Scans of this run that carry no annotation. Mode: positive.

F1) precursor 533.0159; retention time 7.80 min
365.0972 999
366.1033 146
192.0066 133
282.2674 120
531.3803 96
531.4744 35
203.0382 33
367.1000 31
191.0555 24
530.1590 23
190.0013 22
531.3337 22
355.1541 21
176.0491 20

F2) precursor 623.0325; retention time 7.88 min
540.0052 999
623.0368 983
365.1021 310
558.0138 289
477.9854 234
118.0609 205
475.9933 190
455.9807 177
621.4113 156
393.9612 147
331.9437 113
289.9332 111
621.3657 105
541.0064 100

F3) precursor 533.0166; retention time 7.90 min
365.0970 999
366.1030 163
192.0048 101
531.3863 66
282.2673 61
173.9950 44
367.0994 41
531.4830 33
184.9601 26
176.0462 24
364.1093 24
203.0347 23
530.1671 22
192.9945 21

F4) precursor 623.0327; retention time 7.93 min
623.0338 999
540.0058 972
558.0150 555
477.9885 345
475.9867 199
365.0959 195
393.9620 188
455.9813 147
331.9415 110
118.0614 103
541.0026 95
413.9657 88
457.9816 83
351.9507 79

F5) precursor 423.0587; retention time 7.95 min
365.0970 999
366.0972 186
421.1952 133
203.0338 94
277.1315 78
176.0470 77
184.9608 73
233.0609 56
365.1569 55
173.9946 54

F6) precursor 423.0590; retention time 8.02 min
365.0959 999
184.9597 278
80.9175 165
366.0993 104
420.2719 102
105.0416 51
207.1169 51
248.0919 51
203.0341 48
365.0183 48

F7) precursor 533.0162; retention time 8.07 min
365.0975 999
531.3821 162
366.0991 152
192.0058 124
531.4798 77
203.0350 67
282.2672 48
367.0971 42
140.0448 39
184.9611 39
119.0608 30
105.0456 27
192.9876 27
209.0999 27

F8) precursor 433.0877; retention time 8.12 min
365.0968 999
267.0310 388
184.9608 159
430.3146 108
366.1010 100
268.0361 82
104.9642 62
140.0439 55
176.9908 54
162.0314 53
203.0314 51
431.1871 49
431.2582 49
431.3326 49

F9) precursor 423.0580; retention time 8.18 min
365.0970 999
184.9588 145
366.1000 124
420.2734 62
203.0388 53
421.2118 51
140.0440 51
192.0099 38
80.9177 37
293.1577 35
242.9247 35
251.0721 35

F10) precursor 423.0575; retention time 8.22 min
365.0978 999
366.0995 132
184.9585 131
203.0332 115
420.2731 100
176.0460 94
367.1115 79
421.2339 73
140.0483 72
213.9940 54
82.9169 52
235.1139 50
149.9909 45
80.9181 43

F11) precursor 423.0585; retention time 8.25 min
365.0952 999
366.1013 165
184.9600 150
80.9188 102
421.2141 79
241.0201 59
242.9227 59
267.0291 52

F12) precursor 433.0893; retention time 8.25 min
365.0981 999
267.0314 322
366.0992 147
203.0372 110
184.9596 109
268.0363 83
430.3242 62
90.9464 61
164.9886 56
207.0090 54
367.1036 54
209.0577 51
154.0329 47
211.0816 45

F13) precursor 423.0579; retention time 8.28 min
365.0950 999
184.9591 266
176.0455 192
421.2027 84
366.1037 78
237.0940 69
162.0295 63
179.0503 63
173.9956 54
80.9166 48

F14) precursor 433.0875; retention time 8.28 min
365.0980 999
267.0310 554
184.9604 217
104.9661 113
146.9809 108
366.1007 106
203.0356 100
119.0598 87
164.9935 73
367.1033 66
268.0396 59
213.9892 57
431.3234 54
430.2737 53

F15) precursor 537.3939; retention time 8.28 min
537.3928 999
282.2668 353
365.0967 287
192.0070 223
366.1013 129
203.0307 116
184.9586 90
199.9740 72
311.2876 65
164.9104 63
105.0418 53
140.0457 52
192.9889 52
195.0965 49

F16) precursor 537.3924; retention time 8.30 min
537.3941 999
282.2667 323
365.0960 276
192.0051 193
176.0441 113
140.0449 110
213.9906 110
281.2805 98
203.0362 90
299.2940 86
366.0988 86
256.2490 80
283.2695 62
535.3203 62

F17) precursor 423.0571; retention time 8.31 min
365.0965 999
184.9601 198
176.0444 172
203.0333 146
80.9174 130
366.1056 93
421.2206 56
224.0111 55
240.0214 52
147.0191 50
190.9756 49

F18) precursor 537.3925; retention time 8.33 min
537.3915 999
282.2661 134
192.0048 88
365.0959 59
184.9620 40
367.1074 40
203.0349 36
366.1071 36
176.0463 33
192.9912 33
283.2719 32
300.3009 30
369.1966 28
256.2462 26

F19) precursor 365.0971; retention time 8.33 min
365.0980 999
203.0351 154
184.9581 83
213.9867 67
363.1587 52
158.9395 43

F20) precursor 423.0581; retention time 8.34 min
365.0974 999
184.9608 161
421.2075 157
366.1022 145
420.2712 82
176.0452 77
203.0309 68
209.0582 67
269.9470 54
265.0894 53

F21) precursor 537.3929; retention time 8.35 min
537.3925 999
282.2660 297
192.0050 125
299.2932 86
365.0956 86
140.0451 65
366.1022 60
256.2458 52
176.0447 50
193.0643 45
203.0338 42
184.9583 38
535.3256 37
367.1022 35

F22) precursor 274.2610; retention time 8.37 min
274.2621 999
256.2509 176
88.0458 95
106.0617 63
230.1270 63
105.0434 62
104.9630 56
212.2229 55
204.0376 51
139.0531 48

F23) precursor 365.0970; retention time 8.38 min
365.0957 999
203.0316 180
184.9607 167
186.9801 63
347.0870 53
213.9925 51

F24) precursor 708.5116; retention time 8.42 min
365.0968 999
495.2610 915
551.3267 843
663.4543 799
607.3911 727
552.3256 369
664.4527 369
608.3985 367
496.2719 214
366.0953 128
527.1539 113
439.1990 110
609.3989 102
184.9617 100

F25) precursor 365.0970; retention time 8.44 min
365.0968 999
184.9578 143
363.1672 89
140.0471 58
143.0103 47

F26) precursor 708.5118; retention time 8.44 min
551.3265 999
607.3907 795
495.2622 646
365.0968 601
663.4536 568
608.3945 443
664.4567 372
552.3315 267
496.2673 211
439.2007 109
527.1504 91
609.3901 83
553.3245 78
708.5055 67

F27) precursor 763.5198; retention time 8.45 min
101.0434 999
365.0932 257
527.1605 216
528.1574 130
366.1032 105
177.0028 80
123.0148 60
267.0302 59
760.6072 59
423.0598 52

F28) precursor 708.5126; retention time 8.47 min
551.3264 999
607.3903 986
495.2618 983
663.4550 881
365.0968 679
608.3945 431
552.3290 380
664.4582 371
496.2652 258
609.3947 128
665.4530 113
439.1992 87
184.9591 76
176.0458 71

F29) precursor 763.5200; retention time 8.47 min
101.0433 999
527.1564 227
365.0934 111
102.0461 97
366.0994 51
528.1710 46
140.0419 41
97.0483 31
203.0343 31
423.0546 31

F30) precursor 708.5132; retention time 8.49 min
551.3261 999
607.3911 969
495.2635 856
663.4547 771
608.3947 508
552.3284 478
664.4570 387
365.0986 289
496.2633 258
553.3329 126
665.4630 119
439.1992 117
609.3995 108
497.2687 53

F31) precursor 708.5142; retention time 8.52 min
607.3924 999
551.3273 958
495.2624 825
663.4523 646
608.3936 390
552.3328 387
365.0976 354
496.2656 308
664.4584 299
439.1982 148
553.3314 72
609.3977 70
665.4603 69
497.2679 54

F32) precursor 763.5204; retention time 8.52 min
101.0434 999
527.1545 140
365.0957 117
140.0454 55
763.5303 28
689.2095 28
104.0771 27
551.3259 26
366.0984 22
176.0431 22
164.9080 21
242.9206 21
495.2588 21
307.1454 20

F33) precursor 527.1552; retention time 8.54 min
527.1552 999
365.0974 128
347.0872 105
184.9610 72
366.0988 33
140.0450 30
203.0364 30
509.1495 30
467.1378 26
525.3509 24
213.9930 23
346.9663 17
164.9087 16
378.9948 16

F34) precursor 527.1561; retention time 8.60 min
527.1559 999
365.0960 195
347.0884 94
184.9625 69
366.0990 48
203.0343 37
525.2985 26
348.0896 25
176.0454 23
510.1510 22
467.1295 20
509.1414 20
177.0025 19
140.0444 18

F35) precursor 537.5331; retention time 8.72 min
282.2667 999
283.2702 206
299.2938 175
281.2832 164
300.2990 31
537.5301 23
365.0944 21
284.2715 18
192.0057 14
301.3033 12
203.0343 12

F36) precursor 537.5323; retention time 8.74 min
282.2664 999
283.2699 235
299.2936 193
281.2814 162
300.2987 46
537.5347 29
365.0983 23
192.0063 20
256.2519 15
284.2729 15
176.0446 15
310.3007 14
162.0280 10
203.0356 10

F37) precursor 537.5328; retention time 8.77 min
282.2665 999
281.2810 186
299.2939 185
283.2697 165
365.1009 37
537.5346 33
192.0079 27
300.2973 20
284.2660 20
311.2849 20
184.9604 18
256.2526 17
310.2964 16
203.0355 15

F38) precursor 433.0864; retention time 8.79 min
365.0969 999
267.0316 348
268.0349 154
366.1006 145
184.9606 141
104.9639 78
431.3124 64
430.3093 60
213.9930 52
164.9895 48
176.9939 40
146.9861 38
252.9528 35
134.9753 33

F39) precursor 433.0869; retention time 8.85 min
365.0959 999
267.0324 611
146.9799 150
184.9592 141
268.0350 124
366.1044 124
104.9656 102
430.3214 73
176.9907 72
367.1024 69
203.0347 58
164.9913 57
160.0135 56
140.0431 55

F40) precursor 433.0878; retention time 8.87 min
365.0989 999
267.0331 540
104.9657 151
203.0370 109
366.1005 99
184.9614 95
430.3171 88
164.9912 67
176.9995 54
367.0986 50
135.0595 40
179.0091 39
268.0404 39
305.0761 39

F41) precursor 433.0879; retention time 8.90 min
365.0970 999
267.0314 513
366.1024 137
184.9605 89
430.3141 56
104.9642 54
367.1002 52
268.0343 46
213.9883 43
176.0463 43
158.9811 40
162.0277 37
146.9778 32
431.3463 29

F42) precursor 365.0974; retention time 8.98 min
365.0971 999
203.0372 113
184.9606 95
363.1614 65
90.9473 65
181.0706 54

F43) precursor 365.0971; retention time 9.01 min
365.0967 999
203.0350 171
184.9609 157
140.0472 87
223.0788 75
123.0162 56
348.0912 56
90.9467 53
174.0002 53
213.9882 53
347.0840 47
99.0299 46
135.0067 45
162.0267 45

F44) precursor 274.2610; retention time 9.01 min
274.2614 999
256.2517 171
88.0448 98
230.1263 92
254.2321 62
230.2333 57
189.0911 50
213.9860 50
190.0919 49
188.0515 46

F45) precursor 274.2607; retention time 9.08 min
274.2621 999
256.2479 240
254.2323 104
102.0647 70
117.0464 70
229.1149 63
257.2551 63
272.1655 63
80.9162 61
191.0697 59
184.9613 55
190.0773 54

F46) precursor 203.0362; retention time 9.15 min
188.0196 999
156.1540 591
159.0724 555
118.0335 474
143.0471 229
164.0194 226
134.0473 217
132.0576 199
186.0772 199

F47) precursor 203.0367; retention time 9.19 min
163.0108 999
188.0214 941
144.0576 738
164.0182 623
118.0372 548
159.0691 548
91.0269 407
135.9956 376
146.0341 376
161.0904 340
132.0588 331
107.0211 296

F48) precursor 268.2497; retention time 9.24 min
226.2371 999
136.0381 577
268.2502 276
104.9639 168
199.9714 127
224.2224 109
186.2059 98
97.0717 91
83.0563 89
128.1227 83
227.2383 73
156.1531 72
149.1110 64
148.0592 64

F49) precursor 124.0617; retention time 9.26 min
124.0622 999
83.0299 361
107.0342 79
122.0725 77
105.0400 53

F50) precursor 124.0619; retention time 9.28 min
124.0618 999
83.0306 309
107.0331 122
122.0738 68
106.0383 47
121.0615 46

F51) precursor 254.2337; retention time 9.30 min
212.2199 999
254.2337 200
213.2229 127
128.1185 93
109.0751 92
172.0676 83
210.2034 83
86.0656 80
121.0724 71
69.0369 69
156.1544 64
95.0543 64
213.0983 54

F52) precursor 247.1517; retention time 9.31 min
124.0618 999
148.0646 232
107.0335 100
165.0925 70
125.0639 49
189.0948 29
83.0307 25
66.0011 12
149.0676 12

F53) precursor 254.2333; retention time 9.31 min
212.2201 999
254.2367 174
213.2243 103
213.0977 78
95.0541 65
156.1545 55
172.0648 51
111.0935 51
84.0515 44
97.0743 41
83.0554 39

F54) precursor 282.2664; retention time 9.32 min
240.2538 999
282.2657 249
241.2567 240
97.0719 146
83.0545 93
123.0920 85
109.0782 61
137.1116 56
238.2369 53
125.1122 52
213.9903 50

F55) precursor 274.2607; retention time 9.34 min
274.2611 999
106.0584 108
102.0626 103
256.2500 102
88.0479 94
254.2352 71
172.0413 46
212.2211 41
164.8496 29
255.1378 28

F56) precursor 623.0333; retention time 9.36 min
623.0327 999
540.0044 974
477.9872 363
558.0116 303
393.9635 234
455.9805 205
413.9702 195
415.9636 135
351.9506 112
541.0042 109
475.9908 109
353.9478 95
331.9418 93
289.9303 80

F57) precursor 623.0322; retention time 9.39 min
623.0308 999
540.0045 989
477.9839 362
558.0147 334
475.9892 274
393.9619 250
455.9829 206
413.9731 147
415.9662 144
541.0059 100
331.9455 77
457.9799 76
333.9407 64
289.9308 53

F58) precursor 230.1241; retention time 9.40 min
230.1238 999
124.0623 511
107.0334 310
118.9419 271
148.0634 220
128.9373 128
149.0590 126
189.0937 96
119.9469 68
129.9432 59
121.9453 44
115.9369 31
130.9375 30

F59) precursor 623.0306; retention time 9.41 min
540.0039 999
623.0317 916
477.9864 391
558.0142 314
393.9625 253
475.9875 225
413.9708 165
455.9860 162
415.9647 133
331.9455 120
541.0063 98
351.9508 88
457.9799 61
289.9314 58

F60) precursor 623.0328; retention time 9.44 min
623.0316 999
540.0043 831
477.9846 380
558.0156 337
475.9890 188
393.9656 183
455.9819 174
415.9653 135
413.9673 119
331.9452 108
289.9325 80
541.0033 77
351.9494 77
291.9286 58

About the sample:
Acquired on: impact HD
Study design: Amycolatopsis sp. AA4 was grown on ISP2 agar and extracted to profile its metabolites by LC-MS/MS. Culture extracts are run alongside uninoculated medium controls, analysis blanks and pooled QC samples.
This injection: medium: ISP2 agar; extract: 50% methanol in water; run type: medium control; method: C18 reversed phase, positive ESI, Q-TOF (impact HD)
Dataset: Amycolatopsis sp AA4 - small dataset
